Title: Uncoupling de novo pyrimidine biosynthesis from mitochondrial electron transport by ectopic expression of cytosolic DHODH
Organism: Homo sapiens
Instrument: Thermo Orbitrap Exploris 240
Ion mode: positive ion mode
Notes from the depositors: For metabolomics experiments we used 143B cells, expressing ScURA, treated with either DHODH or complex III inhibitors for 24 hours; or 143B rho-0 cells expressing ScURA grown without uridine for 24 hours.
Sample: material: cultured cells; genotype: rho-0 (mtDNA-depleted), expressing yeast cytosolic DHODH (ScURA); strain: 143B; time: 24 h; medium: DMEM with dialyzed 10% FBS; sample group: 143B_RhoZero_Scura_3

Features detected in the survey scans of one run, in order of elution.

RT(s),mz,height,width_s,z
564,677.352,7.9e4,19,-
564,351.069,7.1e4,10,-
565,744.083,2.7e5,10,1
565,205.155,2.0e5,13,-
565,321.058,6.7e4,6,-
566,333.058,1.2e5,9,-
566,240.925,1.1e5,29,-
566,261.037,8.0e4,10,-
566,715.229,6.4e4,6,-
567,710.222,4.8e5,25,-
567,283.019,1.2e5,9,-
567,375.115,1.1e5,9,-
568,299.085,1.4e5,8,-
568,681.213,1.3e5,38,-
568,621.820,1.1e5,10,-
568,681.500,7.2e4,14,-
569,779.975,1.6e5,8,-
569,828.758,7.5e4,15,-
569,594.436,7.3e4,12,-
570,408.161,2.8e5,8,1
570,104.109,7.3e4,10,-
570,206.152,7.2e4,9,-
570,538.168,6.9e4,8,-
570,287.087,6.4e4,8,-
570,646.484,6.2e4,8,-
571,327.080,9.4e5,8,1
571,350.156,6.2e5,8,1
571,148.060,3.5e5,10,-
571,343.054,1.1e5,8,-
571,447.039,8.6e4,8,-
571,290.146,7.8e4,8,-
571,593.185,7.4e4,9,-
571,380.858,6.9e4,27,-
571,828.424,1.8e5,30,-
571,841.701,6.8e4,16,-
571,659.516,6.4e4,6,-
571,144.048,6.3e4,20,-
572,404.026,1.6e5,9,-
572,330.073,9.4e4,36,-
572,841.785,8.3e4,16,-
572,596.312,6.6e4,8,-
572,290.098,6.5e4,29,-
574,218.984,9.4e4,30,-
574,426.008,6.7e4,8,-
574,338.886,6.4e4,30,-
575,267.108,1.8e5,22,-
575,230.964,1.5e5,9,-
575,238.038,1.2e5,7,-
575,187.000,1.0e5,9,-
576,122.071,1.4e5,23,-
576,208.982,1.3e5,8,-
576,300.892,6.9e4,30,-
576,275.935,6.4e4,32,-
577,659.903,1.6e5,51,-
577,340.081,1.3e5,8,-
578,235.165,4.1e5,14,1
578,298.097,1.7e5,19,-
578,236.957,8.6e4,32,-
578,175.144,6.9e4,14,-
579,659.671,1.5e5,6,-
579,217.155,1.1e5,15,-
580,142.948,4.2e5,32,-
581,746.099,2.2e5,9,1
581,613.160,1.6e5,13,-
581,669.080,1.3e5,12,1
581,213.095,7.0e4,10,-
581,768.081,6.0e4,10,-
582,715.312,6.2e4,10,-
584,259.093,9.1e4,7,-
584,203.007,7.2e4,31,-
585,779.519,6.5e5,49,-
585,262.907,5.8e5,20,-
585,164.930,3.5e5,13,-
585,382.866,2.1e5,5,-
585,318.912,7.4e4,31,-
585,62.060,7.2e4,97,-
586,714.811,7.8e5,60,-
586,714.894,6.5e5,48,-
586,234.077,5.6e5,38,-
586,186.912,1.4e5,5,-
586,284.889,1.3e5,5,-
586,340.894,1.1e5,24,-
586,261.121,1.0e5,31,-
586,262.898,9.9e4,29,-
586,220.925,6.1e4,25,-
587,590.090,2.5e5,9,1
587,857.371,1.8e5,34,-
587,612.072,9.1e4,9,-
587,237.955,6.3e4,33,-
587,146.165,2.6e5,23,-
587,212.089,7.7e4,17,-
588,659.748,1.7e5,42,-
588,857.571,1.5e5,38,-
588,660.134,7.9e4,18,-
589,714.560,8.5e5,50,-
589,659.825,1.6e5,32,-
590,263.087,5.9e5,9,1
590,245.077,2.3e5,9,-
590,285.069,1.7e5,8,-
590,286.032,1.0e5,8,-
590,857.772,9.0e4,18,-
591,270.058,8.0e5,8,1
591,779.702,4.4e5,46,-
591,779.793,3.6e5,34,-
591,714.393,2.8e5,23,-
591,715.145,1.8e5,23,-
591,211.119,1.2e5,12,-
591,481.147,7.4e4,6,-
592,779.428,4.1e5,49,-
592,186.912,2.7e5,3,-
592,857.672,1.4e5,28,-
592,128.954,1.3e5,18,-
592,744.589,8.9e4,8,-
592,857.872,6.9e4,9,-
592,250.051,6.7e4,27,-
592,188.116,6.2e4,9,-
593,271.054,2.2e5,8,-
593,659.594,1.2e5,11,-
593,212.056,7.3e4,9,-
594,714.643,8.8e5,63,-
594,249.072,5.8e5,8,1
594,203.150,4.9e5,14,1
594,293.134,4.8e5,8,1
594,230.066,3.8e5,8,1
594,857.270,1.4e5,37,-
594,351.140,1.4e5,8,-
594,364.705,1.0e5,12,2
594,233.655,8.1e4,15,-
595,212.090,1.0e5,22,-
596,682.923,9.6e4,10,-
596,523.972,7.3e4,11,-
597,714.727,1.1e6,53,-
597,506.958,9.0e5,11,1
597,714.476,5.1e5,50,2
597,779.337,2.7e5,42,-
597,364.203,2.7e5,11,-
597,779.246,1.7e5,40,-
597,659.671,1.6e5,15,-
597,660.940,1.0e5,10,-
597,660.057,1.0e5,11,-
597,213.095,8.4e4,29,-
597,212.089,8.4e4,43,-
597,547.972,7.0e4,8,-
597,524.956,6.6e4,11,-
598,779.884,2.8e5,47,-
598,259.021,2.3e5,9,-
598,496.974,1.9e5,10,-
598,659.980,1.3e5,7,-
598,506.946,1.3e5,10,-
598,289.981,1.1e5,16,-
598,563.950,7.3e4,9,-
599,779.611,5.2e5,43,-
599,198.953,4.1e5,42,-
599,474.992,3.8e5,9,-
599,528.940,2.8e5,13,-
599,492.018,1.7e5,9,-
599,857.471,1.6e5,28,-
599,714.309,1.1e5,12,-
599,780.066,1.1e5,28,-
599,277.032,6.4e4,10,-
600,142.939,2.9e5,12,-
600,262.888,2.1e5,9,-
600,299.014,1.4e5,11,-
600,518.956,6.6e4,11,-
600,496.961,6.3e4,10,-
602,444.032,9.8e5,11,1
602,318.903,1.1e5,12,-
602,340.885,6.2e4,24,-
602,466.014,2.7e5,10,1
602,164.921,1.3e5,14,-
602,487.996,6.3e4,10,-
604,310.009,1.1e5,8,-
604,340.019,9.2e4,19,-
604,314.964,7.1e4,8,-
606,164.930,1.7e5,9,-
606,660.134,6.9e4,8,-
607,264.071,6.3e4,8,-
607,705.307,6.0e4,8,-
608,482.934,1.1e5,15,-
609,715.061,3.1e5,36,-
610,574.073,9.5e4,15,-
611,483.992,7.3e5,11,1
611,702.982,6.1e5,8,1
611,681.000,5.5e5,8,1
611,516.968,3.0e5,13,-
611,606.085,2.9e5,10,1
611,724.964,2.7e5,10,1
611,538.950,2.6e5,16,1
611,505.974,1.5e5,13,-
611,306.076,1.2e5,19,-
611,400.970,1.1e5,14,-
611,419.977,9.5e4,13,-
611,505.961,7.6e4,10,-
611,440.963,7.2e4,16,-
611,704.945,6.5e4,8,-
612,212.099,2.2e5,4,-
612,705.140,9.9e4,16,-
612,386.061,7.5e4,8,-
612,385.971,6.0e4,15,-
614,185.128,4.4e5,15,2
615,384.967,8.9e5,17,-
615,406.949,3.8e5,16,-
615,560.931,1.3e5,23,-
615,705.223,9.0e4,21,-
615,746.946,8.6e4,10,-
615,482.944,8.5e4,16,-
615,400.941,7.7e4,16,-
615,705.056,7.1e4,14,-
615,504.927,7.0e4,21,-
615,526.909,6.8e4,12,-
616,369.250,9.7e5,14,1
618,351.151,2.8e5,8,1
618,263.087,2.3e5,8,-
618,353.004,1.6e5,11,-
618,371.014,1.6e5,11,-
618,715.228,1.0e5,8,-
618,392.996,8.0e4,11,-
618,179.128,7.7e4,16,-
619,328.075,7.5e5,8,1
619,164.128,7.1e5,14,1
619,344.049,1.0e5,8,-
619,365.106,9.3e4,40,-
619,350.057,7.6e4,9,-
620,189.160,8.2e5,11,1
621,357.250,1.3e5,15,-
621,414.978,6.9e4,11,-
623,424.102,3.9e5,8,1
623,446.084,1.3e5,8,-
625,156.981,7.6e4,124,-
625,857.170,6.0e4,14,-
626,423.007,6.7e4,10,-
627,401.025,9.0e4,10,-
628,164.930,1.9e5,22,-
628,262.907,1.2e5,18,-
628,383.014,9.3e4,12,-
630,146.165,7.7e5,13,1
630,243.158,4.3e5,13,-
630,128.954,2.3e5,18,-
630,186.912,9.3e4,14,-
630,62.982,6.4e4,70,-
633,243.659,1.1e5,14,-
635,705.140,6.5e4,5,-
636,625.006,1.8e5,11,1
636,562.994,7.3e4,14,-
637,598.068,8.9e5,10,1
637,405.010,4.6e5,10,1
637,603.024,4.3e5,11,1
637,422.036,1.3e5,10,-
638,596.945,1.3e5,13,1
638,581.042,1.3e5,9,-
638,721.946,1.0e5,14,-
638,213.095,8.2e4,21,-
639,583.926,7.8e4,12,-
640,545.980,8.1e5,13,1
640,161.128,6.7e5,5,-
640,567.962,3.0e5,14,-
640,563.978,2.1e5,12,1
640,699.962,1.4e5,12,-
640,561.944,1.3e5,13,-
640,212.102,7.7e4,54,-
641,133.097,1.1e6,15,1
641,116.071,4.2e5,17,-
641,115.087,1.8e5,15,-
641,779.246,1.4e5,5,-
641,589.944,7.7e4,12,-
641,212.089,7.5e4,29,-
641,70.065,6.9e4,18,-
642,545.968,1.2e5,15,-
643,705.223,6.1e4,10,-
645,161.128,8.5e5,9,1
646,196.118,3.9e5,24,1
646,144.102,1.1e5,12,-
647,76.076,7.5e4,17,-
652,147.169,6.1e4,24,-
655,146.165,8.5e5,23,-
656,176.971,9.6e5,36,-
662,340.894,1.6e5,35,-
663,362.876,6.6e4,39,-
664,318.912,8.8e4,38,-
666,212.099,1.7e5,5,-
666,264.899,8.2e4,35,-
667,298.186,8.8e4,382,-
668,216.632,1.1e5,13,-
668,487.214,1.0e5,12,-
668,779.884,1.0e5,6,-
668,276.931,7.9e4,39,-
669,198.953,1.1e6,22,-
669,247.165,1.7e5,21,-
670,255.098,6.3e5,18,-
670,440.863,1.1e5,26,-
672,157.988,8.8e4,289,-
673,256.101,8.4e4,15,-
674,322.077,5.8e5,8,-
674,138.068,2.4e5,16,-
674,344.059,2.4e5,8,-
675,236.909,9.6e4,32,-
675,213.094,6.2e4,7,-
676,714.560,1.7e5,5,-
676,367.135,1.1e5,8,-
677,194.085,1.1e6,21,-
678,137.075,2.2e5,11,-
678,158.986,1.1e5,90,-
678,137.076,8.4e4,8,-
680,156.991,3.3e5,75,-
680,115.964,1.7e5,76,-
680,111.055,1.1e5,8,-
680,139.078,1.0e5,17,-
680,138.077,7.0e4,6,-
682,841.785,7.4e4,14,-
682,820.529,6.8e4,13,-
683,714.476,1.5e5,4,-
685,188.176,1.3e5,43,-
685,389.023,8.7e4,15,-
685,213.095,7.9e4,22,-
685,564.987,7.7e4,15,-
685,361.024,6.4e4,11,-
685,428.250,6.2e4,13,-
686,499.041,4.3e5,13,-
686,358.201,3.7e5,8,1
686,367.041,2.5e5,14,-
686,191.077,1.6e5,14,-
686,696.988,1.3e5,15,-
686,169.095,9.5e4,13,-
686,465.018,7.6e4,10,-
686,718.970,7.5e4,18,-
687,130.086,6.8e5,12,1
687,345.059,6.7e5,14,1
687,521.023,3.6e5,15,1
687,323.077,1.9e5,14,-
687,212.089,8.4e4,27,-
688,84.081,3.3e5,18,-
688,543.005,1.9e5,16,-
688,212.090,7.6e4,19,-
688,645.147,6.1e4,7,-
689,675.005,9.2e4,15,-
689,861.304,8.1e4,12,-
690,128.071,1.0e5,52,-
690,212.089,8.2e4,15,-
690,102.091,7.8e4,24,-
693,779.428,6.1e4,16,-
696,212.099,1.8e5,5,-
697,779.610,6.4e4,7,-
705,212.090,8.0e4,5,-
707,252.163,4.8e5,13,2
708,74.096,1.0e5,6,-
709,175.123,1.7e5,12,-
710,127.098,7.4e4,20,-
711,158.092,1.1e5,14,-
711,386.207,8.0e4,10,-
711,852.095,7.3e4,7,-
711,571.011,6.5e4,11,-
712,176.116,2.8e5,15,-
712,197.101,1.7e5,14,-
712,373.065,1.3e5,14,-
713,112.087,1.0e5,47,-
713,212.089,7.4e4,19,-
713,117.066,6.4e4,301,-
714,527.047,7.6e4,11,-
715,130.098,8.5e4,16,-
716,779.610,6.1e4,18,-
716,394.317,6.0e4,376,-
718,277.927,9.6e4,165,-
718,213.095,7.6e4,23,-
719,110.071,2.8e5,78,-
722,253.023,1.5e5,68,-
724,387.961,1.0e5,56,-
726,212.099,1.8e5,5,-
726,714.644,7.2e4,23,-
726,213.094,6.6e4,4,-
727,314.944,8.0e4,159,-
729,212.090,8.7e4,21,-
729,213.094,6.5e4,6,-
730,212.089,7.8e4,31,-
732,859.433,1.1e5,5,-
732,563.925,8.0e4,57,-
732,714.727,7.2e4,8,-
733,858.359,6.9e4,9,-
734,416.874,9.7e4,162,-
734,209.033,8.2e4,65,-
734,255.019,7.2e4,48,-
735,410.041,1.2e5,201,-
735,859.361,6.3e4,10,-
739,714.560,7.2e4,13,-
742,213.095,8.0e4,13,-
745,107.070,6.6e4,371,-
747,240.144,1.0e5,22,-
750,394.892,6.6e4,140,-
754,212.090,9.7e4,16,-
754,212.102,7.9e4,17,-
756,212.089,9.8e4,25,-
757,108.056,1.2e5,4,-
757,273.918,1.0e5,163,-
757,97.040,9.6e4,4,-
757,434.848,6.6e4,14,-
759,841.786,6.1e4,12,-
762,314.217,6.2e4,162,-
764,212.099,2.0e5,4,-
764,388.182,7.5e4,152,-
767,350.290,1.1e5,384,-
771,408.855,1.0e5,154,-
